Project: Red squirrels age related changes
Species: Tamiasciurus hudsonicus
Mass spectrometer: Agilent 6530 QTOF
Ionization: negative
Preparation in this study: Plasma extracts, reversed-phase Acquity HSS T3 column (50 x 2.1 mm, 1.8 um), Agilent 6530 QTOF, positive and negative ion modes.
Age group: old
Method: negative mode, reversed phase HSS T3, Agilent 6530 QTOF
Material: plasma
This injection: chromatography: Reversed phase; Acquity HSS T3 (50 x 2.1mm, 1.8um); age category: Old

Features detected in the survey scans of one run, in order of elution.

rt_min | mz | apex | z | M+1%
1.30 | 187.003 | 2.0e3 | - | -
1.30 | 441.084 | 1.2e3 | - | -
1.31 | 217.030 | 1.4e3 | - | -
1.31 | 419.106 | 1.3e3 | - | -
1.32 | 217.033 | 1.5e3 | - | -
1.32 | 258.953 | 1.4e3 | - | -
1.33 | 240.023 | 1.2e3 | - | -
1.34 | 424.136 | 5.8e3 | 1 | 25
1.34 | 73.030 | 5.4e3 | - | -
1.34 | 174.976 | 3.9e3 | - | -
1.34 | 383.122 | 3.7e3 | - | -
1.34 | 185.007 | 2.7e3 | - | -
1.34 | 257.030 | 2.5e3 | - | -
1.34 | 320.074 | 2.1e3 | - | -
1.34 | 292.078 | 1.4e3 | - | -
1.34 | 188.055 | 1.4e3 | - | -
1.35 | 361.093 | 4.0e3 | - | -
1.35 | 306.055 | 3.8e3 | - | -
1.35 | 300.015 | 3.8e3 | - | -
1.35 | 238.025 | 3.8e3 | - | -
1.35 | 407.083 | 2.5e3 | 1 | 22
1.35 | 216.042 | 2.3e3 | - | -
1.35 | 229.033 | 1.5e3 | - | -
1.35 | 176.975 | 1.4e3 | - | -
1.36 | 385.100 | 3.2e3 | - | -
1.36 | 470.128 | 1.6e3 | 1 | 32
1.36 | 134.865 | 1.4e3 | - | -
1.37 | 136.992 | 6.2e3 | - | -
1.37 | 127.040 | 2.6e3 | - | -
1.37 | 230.996 | 2.2e3 | - | -
1.37 | 306.980 | 3.0e3 | - | -
1.37 | 328.962 | 2.1e3 | - | -
1.38 | 341.029 | 6.8e3 | - | -
1.38 | 511.143 | 2.8e3 | 1 | 24
1.38 | 311.048 | 1.6e3 | - | -
1.39 | 260.026 | 2.3e3 | - | -
1.40 | 333.093 | 2.8e3 | - | -
1.40 | 403.905 | 1.4e3 | - | -
1.40 | 219.076 | 1.4e3 | - | -
1.41 | 379.084 | 1.8e3 | - | -
1.41 | 357.098 | 1.6e3 | - | -
1.41 | 405.901 | 1.3e3 | - | -
1.42 | 379.085 | 1.8e3 | - | -
1.42 | 274.086 | 1.6e3 | - | -
1.42 | 347.110 | 2.0e3 | - | -
1.43 | 147.029 | 2.8e3 | - | -
1.44 | 222.989 | 5.4e3 | 1 | 10
1.44 | 257.819 | 3.6e3 | - | -
1.44 | 239.012 | 1.3e3 | - | -
1.45 | 227.905 | 1.6e3 | - | -
1.45 | 158.846 | 1.4e3 | - | -
1.47 | 208.973 | 1.6e3 | - | -
1.47 | 394.104 | 1.3e3 | - | -
1.50 | 318.072 | 1.3e3 | - | -
1.52 | 145.057 | 1.9e3 | - | -
1.52 | 139.016 | 1.7e3 | - | -
1.52 | 204.087 | 1.5e3 | - | -
1.52 | 231.094 | 1.3e3 | - | -
1.53 | 160.998 | 6.2e3 | - | -
1.53 | 162.996 | 2.3e3 | - | -
1.53 | 283.100 | 2.0e3 | 1 | 25
1.53 | 191.020 | 1.6e3 | - | -
1.53 | 389.186 | 1.3e3 | - | -
1.54 | 229.069 | 7.1e3 | 1 | 14
1.54 | 393.102 | 4.6e3 | - | -
1.54 | 256.116 | 4.5e3 | - | -
1.54 | 255.960 | 3.8e3 | - | -
1.54 | 290.931 | 3.7e3 | - | -
1.54 | 217.031 | 3.4e3 | - | -
1.54 | 73.030 | 3.4e3 | - | -
1.54 | 257.957 | 2.2e3 | - | -
1.54 | 330.069 | 1.3e3 | - | -
1.54 | 173.044 | 1.3e3 | - | -
1.54 | 303.205 | 1.2e3 | - | -
1.55 | 292.926 | 2.9e3 | - | -
1.55 | 318.075 | 1.6e3 | - | -
1.56 | 129.020 | 1.3e3 | - | -
1.57 | 164.835 | 5.1e3 | - | -
1.57 | 359.101 | 1.8e3 | - | -
1.57 | 210.088 | 1.7e3 | - | -
1.57 | 242.099 | 1.6e3 | - | -
1.57 | 359.097 | 1.6e3 | - | -
1.60 | 140.987 | 1.4e3 | - | -
1.61 | 147.065 | 3.3e3 | - | -
1.61 | 188.047 | 3.3e3 | - | -
1.61 | 207.083 | 2.3e3 | - | -
1.61 | 133.050 | 1.9e3 | - | -
1.61 | 266.061 | 1.8e3 | - | -
1.62 | 165.036 | 2.6e3 | - | -
1.62 | 283.162 | 2.6e3 | - | -
1.62 | 420.150 | 2.2e3 | 1 | 33
1.62 | 263.044 | 6.1e3 | - | -
1.62 | 250.035 | 2.3e3 | - | -
1.62 | 265.042 | 2.0e3 | - | -
1.62 | 199.074 | 1.5e3 | - | -
1.62 | 260.047 | 1.3e3 | - | -
1.62 | 462.239 | 1.2e3 | - | -
1.63 | 226.075 | 2.0e3 | - | -
1.64 | 151.008 | 1.5e3 | - | -
1.65 | 145.053 | 1.9e3 | - | -
